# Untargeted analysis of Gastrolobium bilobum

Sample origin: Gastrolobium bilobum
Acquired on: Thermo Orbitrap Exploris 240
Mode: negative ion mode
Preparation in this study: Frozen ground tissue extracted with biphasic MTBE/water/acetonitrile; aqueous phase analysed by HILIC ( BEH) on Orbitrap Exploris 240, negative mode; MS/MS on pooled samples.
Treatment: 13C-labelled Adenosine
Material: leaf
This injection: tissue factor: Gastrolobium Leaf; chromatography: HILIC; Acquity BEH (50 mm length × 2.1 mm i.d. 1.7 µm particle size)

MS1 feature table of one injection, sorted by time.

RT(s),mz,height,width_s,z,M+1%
20,194.9058,1.3e5,3,-,-
20,129.9758,1.1e5,4,-,-
20,349.8671,7.4e4,5,-,-
20,157.0506,3.1e5,3,1,12
20,188.9419,7.0e4,6,-,-
20,258.9915,6.9e4,2,-,-
20,326.1093,2.7e5,2,1,26
20,199.9779,1.3e5,1,-,-
20,299.0903,9.0e4,1,-,-
20,339.2000,7.2e4,1,-,-
20,216.9808,6.6e4,1,-,-
21,181.0142,1.1e5,1,-,-
21,174.0853,6.0e4,2,-,-
21,117.0557,2.8e5,1,-,-
21,309.1192,2.2e5,2,1,24
21,311.1687,2.0e5,3,1,19
21,335.0774,9.2e4,3,-,-
21,377.1065,6.0e4,1,-,-
21,187.9418,5.6e5,7,-,-
21,137.0357,3.4e5,3,1,8
21,233.9296,1.8e5,6,-,-
21,164.0353,9.5e4,1,-,-
21,318.1241,6.9e4,3,-,-
21,389.1244,2.0e5,2,1,33
21,447.0932,9.5e4,3,1,25
21,97.0659,7.9e4,1,-,-
21,131.0714,5.2e4,4,-,-
21,299.9192,1.1e5,7,-,-
21,173.0819,5.0e5,3,-,-
21,297.1530,1.2e5,2,-,-
21,268.0311,7.0e4,2,-,-
21,249.9423,6.0e4,6,-,-
21,175.9812,9.8e4,7,-,-
21,483.1848,8.6e4,3,-,-
22,415.1974,4.4e5,3,-,-
22,169.8340,1.2e5,6,-,-
22,314.0129,6.8e4,4,-,-
22,319.0283,5.0e4,2,-,-
22,182.9886,6.0e5,11,-,-
22,320.1001,1.3e5,1,-,-
22,167.8367,9.7e4,4,-,-
22,71.0138,3.5e5,1,-,-
22,171.8315,6.4e4,4,-,-
22,405.1685,1.3e5,2,-,-
22,416.2008,1.1e5,2,-,-
22,143.0350,1.1e5,1,-,-
22,99.0451,6.2e4,1,-,-
22,228.9941,3.2e5,10,-,-
22,101.0608,8.7e4,2,-,-
22,303.0834,2.1e5,1,1,20
22,293.0547,1.9e5,1,-,-
22,371.0708,1.4e5,1,-,-
22,93.0205,1.1e5,2,-,-
23,320.0736,6.5e5,1,1,12
23,434.2035,5.9e5,2,1,26
23,166.0509,5.4e5,4,1,14
23,417.2133,3.8e5,2,1,30
23,257.0780,1.7e5,1,-,-
23,407.1842,8.9e4,1,-,-
23,102.9488,7.5e4,2,-,-
23,244.9757,6.9e4,2,-,-
23,299.1011,5.9e4,1,-,-
23,295.0517,5.3e4,1,-,-
23,193.0354,2.2e5,2,-,-
23,82.9541,1.3e5,2,-,-
23,230.0282,1.0e5,1,-,-
23,210.0255,2.0e5,2,-,-
23,261.0227,1.3e5,2,-,-
23,136.8630,9.0e4,4,-,-
23,485.2010,7.6e4,1,-,-
23,155.8741,6.7e4,6,-,-
23,190.8586,5.9e4,2,-,-
23,129.9758,9.9e4,4,-,-
23,183.0064,8.7e4,1,-,-
23,199.9813,6.9e4,2,-,-
23,103.0401,9.3e4,1,-,-
23,141.8681,8.5e4,3,-,-
23,215.0925,7.8e4,1,-,-
23,191.9320,5.0e4,1,-,-
23,346.1143,4.9e4,1,-,-
23,187.0612,9.0e4,4,-,-
24,191.8551,2.4e5,4,-,-
24,134.8652,2.0e5,4,-,-
24,171.0663,2.0e5,2,-,-
24,185.8657,1.5e5,3,-,-
24,420.1512,1.1e5,2,-,-
24,387.1408,5.8e4,1,-,-
24,355.0757,3.6e5,1,1,16
24,194.8557,7.0e4,2,-,-
24,143.8652,6.8e4,3,-,-
24,319.1664,6.6e4,1,-,-
24,277.0596,4.0e5,1,1,14
24,405.0729,1.4e5,1,-,-
24,357.0940,5.6e4,1,-,-
24,255.8222,5.1e5,1,-,-
24,257.8192,5.0e5,1,-,-
24,259.8161,2.0e5,1,-,-
24,297.8693,9.5e4,1,-,-
24,153.8686,8.2e4,2,-,-
24,229.9010,7.5e4,2,-,-
